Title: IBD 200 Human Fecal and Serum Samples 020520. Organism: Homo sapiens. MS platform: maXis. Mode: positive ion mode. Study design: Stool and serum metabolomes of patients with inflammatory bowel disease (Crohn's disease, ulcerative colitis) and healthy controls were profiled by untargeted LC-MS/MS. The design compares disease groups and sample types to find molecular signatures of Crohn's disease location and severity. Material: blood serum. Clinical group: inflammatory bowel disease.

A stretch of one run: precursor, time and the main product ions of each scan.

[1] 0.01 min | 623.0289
289.9436 5
331.9527 6
351.9604 5
393.9688 12
413.9775 8
415.9730 9
455.9879 12
457.9845 4
475.9948 15
477.9904 23
540.0073 69
541.0102 7
558.0165 21
623.0322 100

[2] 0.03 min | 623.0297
331.9533 5
351.9630 5
393.9716 10
413.9773 9
415.9713 9
455.9882 11
457.9803 4
475.9908 13
477.9894 26
478.9889 3
540.0065 68
541.0051 8
558.0158 21
623.0325 100

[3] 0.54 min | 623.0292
289.9409 4
331.9557 5
353.9557 4
393.9715 11
413.9753 8
415.9706 9
455.9877 13
457.9854 5
475.9961 13
477.9895 30
540.0065 74
541.0099 11
558.0172 27
623.0319 100

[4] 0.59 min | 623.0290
331.9554 5
351.9606 4
393.9714 12
413.9783 8
415.9739 7
455.9872 10
475.9932 12
477.9909 24
478.9830 4
540.0074 70
541.0074 9
558.0181 21
559.0204 4
623.0318 100

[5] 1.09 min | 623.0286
331.9524 8
351.9614 4
393.9730 11
413.9770 8
415.9729 8
455.9891 11
457.9814 3
475.9937 16
477.9891 27
478.9891 4
540.0062 65
541.0079 8
558.0176 24
623.0312 100

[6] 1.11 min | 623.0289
269.9348 3
331.9537 6
351.9621 4
393.9713 10
413.9815 6
415.9724 8
455.9891 13
475.9930 12
477.9899 29
540.0067 70
541.0107 8
558.0174 23
559.0178 4
623.0317 100

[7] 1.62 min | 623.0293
125.9923 4
331.9568 6
351.9597 5
393.9714 12
413.9751 7
415.9745 9
455.9889 9
457.9881 4
475.9923 15
477.9909 28
540.0065 70
541.0109 8
558.0146 22
623.0316 100

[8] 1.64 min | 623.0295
331.9538 7
393.9702 10
413.9753 7
415.9748 10
455.9879 13
457.9864 4
475.9935 12
477.9893 25
478.9818 4
540.0061 72
541.0110 9
558.0181 24
623.0325 100

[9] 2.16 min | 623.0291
331.9549 7
351.9586 5
393.9715 15
395.9650 3
413.9784 7
415.9711 7
455.9899 13
457.9853 4
475.9938 12
477.9883 26
540.0050 72
541.0111 9
558.0182 29
623.0315 100

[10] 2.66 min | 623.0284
269.9405 4
289.9438 4
331.9533 6
393.9706 11
413.9763 7
415.9721 8
455.9868 12
457.9810 4
475.9944 11
477.9916 24
540.0072 74
541.0073 8
558.0175 21
623.0329 100

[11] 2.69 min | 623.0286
331.9541 6
351.9598 5
393.9720 10
413.9766 10
415.9743 8
455.9884 13
475.9947 17
477.9888 30
478.9923 6
540.0071 79
541.0092 12
558.0162 27
559.0239 4
623.0332 100

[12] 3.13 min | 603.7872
120.0827 49
175.1220 28
284.0890 38
302.0966 45
403.1622 39
421.1772 30
431.1583 77
445.2492 100
446.2565 34
544.2358 42
562.2493 30
574.2963 96
575.2982 45
603.7926 90

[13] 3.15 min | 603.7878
120.0820 50
284.0876 36
302.0985 50
403.1626 49
421.1726 28
431.1555 39
445.2510 80
446.2577 21
449.1645 22
544.2371 30
562.2513 29
574.2943 100
575.2964 25
603.7903 43

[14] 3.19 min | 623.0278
331.9564 6
351.9614 5
393.9745 12
413.9760 6
415.9710 10
455.9881 17
457.9836 5
475.9920 18
477.9877 27
540.0074 76
541.0068 10
558.0181 26
623.0322 100

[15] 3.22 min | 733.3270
260.0907 11
361.1325 9
389.1306 21
445.2518 26
446.2566 9
561.1755 13
574.2960 26
632.3002 18
632.8055 8
644.0087 20
645.3310 33
646.3434 11
708.2494 10
733.3306 100

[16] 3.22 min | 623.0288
351.9586 4
393.9688 9
413.9761 6
415.9747 6
455.9884 7
475.9926 12
477.9909 22
540.0065 67
541.0067 8
558.0164 19
559.0183 4
623.0309 100

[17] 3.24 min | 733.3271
361.1372 10
389.1263 15
445.2539 14
543.1677 7
561.1749 9
574.2955 7
575.2948 8
622.0298 10
623.7966 7
644.0093 100
645.0116 16
645.3264 16
646.3416 7
733.3324 35

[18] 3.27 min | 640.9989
571.3912 34
602.0236 100
641.0020 94

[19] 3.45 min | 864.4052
263.1038 47
289.1532 28
376.1904 85
418.1956 79
419.2005 25
447.2231 73
489.2333 79
548.2719 24
576.2656 59
602.3094 30
633.2921 23
690.3085 49
747.3262 31
864.4049 100

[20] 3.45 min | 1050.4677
418.1892 8
489.2288 13
534.2524 3
544.2324 4
563.2582 3
603.3196 3
633.2923 7
762.3317 10
763.3378 5
820.3439 3
876.3734 4
877.3963 3
1032.4821 3
1050.4736 100

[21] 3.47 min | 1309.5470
644.0072 6
864.4126 5
1021.4136 5
1309.5557 100

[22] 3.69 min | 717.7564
177.0852 2
324.1595 4
469.6662 3
470.1691 3
528.1795 2
594.4265 2
673.2346 4
682.2188 3
682.2741 2
682.7421 4
683.2324 3
709.2474 3
709.7499 4
717.7612 100

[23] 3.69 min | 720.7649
469.6595 8
527.1824 8
584.6816 4
645.2703 4
682.2365 6
682.7456 6
683.2502 5
709.7433 4
717.5280 4
717.7593 100
718.2639 98
718.7615 56
719.2562 18
720.7692 36

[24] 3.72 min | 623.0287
331.9554 6
351.9580 4
393.9709 14
413.9763 8
415.9745 10
455.9873 12
457.9836 4
475.9950 13
477.9910 31
540.0057 79
541.0097 10
558.0170 31
559.0168 4
623.0316 100

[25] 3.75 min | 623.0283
120.0810 8
166.0882 6
331.9542 7
393.9717 14
413.9773 10
415.9752 8
455.9873 13
457.9846 5
475.9937 14
477.9908 29
540.0067 73
541.0054 8
558.0168 23
623.0322 100

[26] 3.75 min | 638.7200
120.0816 7
166.0867 4
454.1418 6
482.6555 5
542.1931 5
542.6819 6
556.6930 8
557.1818 5
565.1949 13
565.6940 13
566.1918 7
602.0185 8
630.7155 4
638.7244 100

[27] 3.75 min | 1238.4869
740.2785 48
741.2928 16
869.3307 55
870.3312 43
909.3295 11
926.3486 33
927.3567 26
971.3779 11
1045.4131 17
1073.4143 100
1074.4189 72
1075.4235 20
1220.4773 14
1238.4907 52

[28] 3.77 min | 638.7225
120.0844 11
330.9990 5
440.1620 5
505.1673 5
511.5945 5
556.7224 5
557.1830 5
565.1819 24
565.6882 15
602.0304 6
629.7222 10
630.7167 5
631.2194 5
638.7274 100

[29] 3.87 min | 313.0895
92.0506 26
93.0553 4
99.0542 4
108.0449 57
141.0540 8
154.0615 11
156.0114 27
156.0774 100
157.0807 11
173.0587 13
218.0232 7
230.0814 5
245.1051 6
311.0783 4

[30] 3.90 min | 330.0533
98.9762 18
108.0464 40
156.0124 27
156.0759 100
170.0531 24
193.0293 29
202.0372 29
214.0870 23
230.0474 28
240.0106 23
311.0836 90
312.0819 29
313.0721 22

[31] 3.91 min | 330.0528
84.9611 47
108.0444 76
156.0757 68
214.9182 58
295.9493 48
303.1167 88
311.0844 100

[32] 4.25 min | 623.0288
331.9578 6
333.9547 3
393.9682 10
413.9770 9
415.9727 10
455.9887 11
475.9938 9
477.9906 29
478.9898 4
540.0068 74
541.0112 9
558.0181 24
623.0311 100

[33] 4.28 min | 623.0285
289.9435 5
331.9545 6
351.9602 6
393.9732 16
413.9780 9
415.9730 14
455.9893 12
457.9876 6
475.9957 15
477.9893 34
540.0074 84
541.0127 11
558.0152 26
623.0323 100

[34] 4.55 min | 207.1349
56.9655 13
84.9604 100
87.0447 5
98.9760 4
102.9710 6
105.0678 4
106.9549 3
114.9179 12
118.9237 4
131.0000 7
132.9278 6
134.9375 4
174.9835 4
176.9793 4

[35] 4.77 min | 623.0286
289.9414 4
331.9541 4
393.9713 14
413.9788 8
415.9739 8
455.9874 13
475.9937 16
477.9928 27
540.0054 76
541.0080 9
558.0163 22
623.0314 100

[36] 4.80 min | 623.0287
331.9546 6
393.9722 13
413.9756 9
415.9709 7
455.9905 15
457.9874 4
475.9962 14
477.9893 33
478.9868 5
540.0056 85
541.0062 9
558.0185 22
623.0309 100

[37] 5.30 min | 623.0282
289.9430 5
331.9542 7
351.9621 5
393.9722 14
413.9796 9
415.9713 9
455.9903 17
475.9958 15
477.9902 27
478.9939 5
540.0071 80
541.0066 8
558.0162 22
623.0319 100

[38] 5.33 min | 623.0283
289.9461 5
331.9548 7
351.9598 7
393.9714 16
413.9778 11
415.9730 6
455.9886 16
457.9827 4
475.9923 18
477.9907 31
540.0067 75
541.0035 8
558.0175 27
623.0330 100

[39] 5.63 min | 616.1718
385.8496 18
393.9654 25
455.9833 20
477.9801 22
540.0063 62
557.1860 22
558.0211 19
613.3375 19
614.1787 22
616.1790 100

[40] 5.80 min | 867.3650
453.1190 6
453.1677 100
454.1737 25
455.1624 21
476.9203 6
640.8215 5

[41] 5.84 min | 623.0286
331.9534 9
351.9612 5
393.9717 15
413.9768 6
415.9727 10
455.9872 8
475.9937 15
477.9899 37
478.9874 4
540.0059 73
541.0075 13
558.0181 24
559.0241 4
623.0311 100

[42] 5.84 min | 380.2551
82.0674 18
83.0852 5
96.0792 10
107.0861 7
214.9144 4
262.2496 10
263.2588 7
264.2687 100
265.2747 22
266.2692 5

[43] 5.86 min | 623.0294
289.9461 6
331.9550 5
351.9618 5
393.9719 17
413.9769 11
415.9709 10
455.9887 13
457.9881 4
475.9994 18
477.9903 28
540.0054 82
541.0097 7
558.0168 27
623.0320 100

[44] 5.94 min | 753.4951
86.0984 3
125.0006 4
184.0736 100
532.7624 2
600.9831 2
668.8629 3
753.4989 39

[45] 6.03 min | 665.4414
58.9621 6
295.9416 5
315.5076 5
665.4462 100

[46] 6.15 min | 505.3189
105.0737 6
121.1012 9
129.0592 5
172.1202 5
203.1766 7
227.1836 5
244.8745 5
269.2299 12
330.2908 5
361.2726 100
362.2783 47
445.2332 13
502.3028 6
505.3176 63

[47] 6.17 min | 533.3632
134.9990 9
146.9811 12
184.0720 48
185.0785 8
240.1006 6
337.2076 7
337.2704 8
483.2478 12
533.3647 100

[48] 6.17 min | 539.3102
86.0983 4
104.1068 5
146.9827 40
184.0707 3
240.0995 7
337.2740 29
338.2767 4
359.2532 6
371.1845 3
371.6801 2
483.2483 100
484.2526 18
509.7688 2
539.3087 11

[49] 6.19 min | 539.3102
97.1038 4
104.1064 10
146.9817 46
184.0739 100
223.0202 5
258.1116 4
259.8111 5
308.2612 4
309.2668 6
337.2753 17
338.2722 6
359.2624 6
483.2477 83
484.2519 16

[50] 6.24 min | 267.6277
99.0370 21
136.9298 96
154.9420 47
172.9512 29
186.2226 100
192.9558 33
197.0149 23

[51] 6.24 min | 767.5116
104.1077 20
105.1117 5
184.0733 18
542.3264 7
575.1678 6
617.1077 4
704.9621 6
767.5136 100

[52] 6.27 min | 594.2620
104.1080 100
105.1113 7
184.0758 10
240.0972 6
296.0581 5
324.0727 7
337.2087 9
455.1859 20
455.6871 6
456.1944 7
473.2004 9
506.7457 10
532.2564 21
558.2902 6

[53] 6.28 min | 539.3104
86.0973 5
104.1076 72
105.1112 3
146.9826 5
184.0740 21
337.2742 6
473.1998 3
483.2483 100
484.2509 13
502.3298 7
509.7768 6
510.2770 3
526.3281 2
539.3131 16

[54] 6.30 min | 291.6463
86.0987 12
104.1075 91
112.9929 50
124.9999 20
131.0020 13
136.9321 34
162.9478 19
180.9581 18
184.0735 100
185.0767 10
192.9580 46
210.9674 12
216.9811 12
240.0990 12

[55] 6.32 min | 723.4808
662.9720 3
723.4871 100

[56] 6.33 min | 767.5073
184.0774 6
330.0082 6
358.8583 5
539.0107 6
767.5099 100

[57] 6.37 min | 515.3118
86.0971 10
104.1053 6
146.9821 40
184.0804 3
240.0980 7
313.2748 40
314.2837 5
411.2430 3
459.2497 100
460.2539 13
512.3265 19
512.8285 24
513.3235 5
515.3134 6

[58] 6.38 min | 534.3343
103.0411 6
184.0809 6
262.9268 5
429.2758 6
532.2813 8
534.3379 100

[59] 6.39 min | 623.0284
125.9926 4
331.9567 7
351.9604 5
393.9721 12
413.9796 11
415.9734 11
455.9895 13
457.9817 5
475.9942 14
477.9886 28
540.0049 76
541.0096 11
558.0200 24
623.0315 100

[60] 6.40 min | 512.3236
380.8589 5
395.2917 4
396.8809 4
430.8185 5
509.3172 9
512.3256 100
